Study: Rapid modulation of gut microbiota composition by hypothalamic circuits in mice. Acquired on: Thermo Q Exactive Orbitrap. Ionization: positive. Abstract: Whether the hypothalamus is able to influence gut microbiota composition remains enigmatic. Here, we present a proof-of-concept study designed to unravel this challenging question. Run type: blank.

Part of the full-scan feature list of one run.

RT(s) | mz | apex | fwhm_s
474 | 163.071 | 1.3e5 | 13
474 | 163.108 | 1.3e5 | 16
474 | 156.077 | 1.1e5 | 45
474 | 203.139 | 1.1e5 | 39
474 | 177.087 | 1.0e5 | 42
474 | 194.139 | 9.9e4 | 13
474 | 174.124 | 9.9e4 | 16
474 | 174.112 | 9.8e4 | 45
474 | 135.076 | 9.3e4 | 32
474 | 198.124 | 9.2e4 | 29
474 | 177.123 | 9.2e4 | 42
474 | 202.118 | 9.1e4 | 42
474 | 190.107 | 8.3e4 | 45
474 | 217.118 | 7.9e4 | 48
474 | 118.123 | 7.8e4 | 74
474 | 192.123 | 7.7e4 | 58
474 | 157.133 | 7.7e4 | 55
474 | 194.102 | 7.1e4 | 55
474 | 203.103 | 6.8e4 | 64
474 | 152.092 | 6.1e4 | 45
474 | 126.091 | 5.8e4 | 93
474 | 206.102 | 5.7e4 | 74
474 | 128.951 | 5.6e4 | 96
474 | 214.118 | 5.5e4 | 45
474 | 192.086 | 4.9e4 | 52
474 | 140.071 | 4.9e4 | 74
474 | 175.071 | 4.1e4 | 16
474 | 114.074 | 4.0e4 | 22
474 | 102.535 | 3.8e4 | 22
474 | 197.128 | 3.3e4 | 35
477 | 164.092 | 1.7e5 | 48
477 | 176.092 | 9.8e4 | 74
477 | 183.113 | 9.3e4 | 51
477 | 191.102 | 8.3e4 | 48
477 | 190.979 | 4.3e4 | 51
480 | 173.128 | 2.0e5 | 35
480 | 145.108 | 1.2e5 | 74
480 | 68.993 | 4.1e4 | 115
483 | 90.008 | 3.2e4 | 29
487 | 167.082 | 3.4e4 | 87
490 | 83.081 | 3.1e5 | 23
490 | 98.071 | 3.1e5 | 42
490 | 147.113 | 3.0e5 | 26
490 | 131.118 | 2.8e5 | 23
490 | 124.087 | 2.8e5 | 90
490 | 102.066 | 2.8e5 | 26
490 | 85.076 | 2.7e5 | 26
490 | 154.097 | 2.6e5 | 52
490 | 160.108 | 2.6e5 | 23
490 | 161.092 | 2.5e5 | 26
490 | 175.108 | 2.5e5 | 23
490 | 158.092 | 2.3e5 | 26
490 | 172.108 | 2.2e5 | 23
490 | 164.128 | 2.1e5 | 23
490 | 189.123 | 2.0e5 | 23
490 | 157.006 | 1.9e5 | 119
490 | 186.124 | 1.7e5 | 23
490 | 161.128 | 1.7e5 | 23
490 | 144.102 | 1.7e5 | 51
490 | 183.985 | 1.6e5 | 145
490 | 144.077 | 1.6e5 | 26
490 | 99.092 | 1.6e5 | 71
490 | 133.061 | 1.4e5 | 45
490 | 115.123 | 1.3e5 | 26
490 | 184.108 | 1.3e5 | 26
490 | 149.092 | 1.3e5 | 23
490 | 71.060 | 1.2e5 | 84
490 | 190.119 | 1.2e5 | 16
490 | 114.103 | 1.2e5 | 26
490 | 159.076 | 1.2e5 | 29
490 | 155.974 | 1.1e5 | 181
490 | 100.087 | 1.1e5 | 48
490 | 176.103 | 9.8e4 | 35
490 | 200.139 | 9.2e4 | 32
490 | 205.118 | 9.0e4 | 29
490 | 77.079 | 8.4e4 | 35
490 | 175.144 | 8.1e4 | 26
490 | 200.103 | 7.9e4 | 42
490 | 103.050 | 7.7e4 | 77
490 | 195.005 | 7.6e4 | 213
490 | 158.117 | 7.6e4 | 48
490 | 158.129 | 7.5e4 | 23
490 | 150.103 | 7.2e4 | 42
490 | 150.076 | 6.8e4 | 84
490 | 180.113 | 6.6e4 | 55
490 | 137.071 | 6.4e4 | 113
490 | 171.076 | 6.3e4 | 61
490 | 185.103 | 6.1e4 | 32
490 | 172.097 | 5.8e4 | 26
490 | 78.055 | 5.7e4 | 23
490 | 114.055 | 5.4e4 | 129
490 | 160.133 | 5.3e4 | 42
490 | 189.087 | 5.3e4 | 32
490 | 174.087 | 5.2e4 | 74
490 | 144.138 | 5.1e4 | 90
490 | 171.124 | 4.8e4 | 32
490 | 165.113 | 4.5e4 | 36
490 | 168.016 | 3.9e4 | 177
490 | 196.118 | 3.1e4 | 19
493 | 81.047 | 1.4e5 | 32
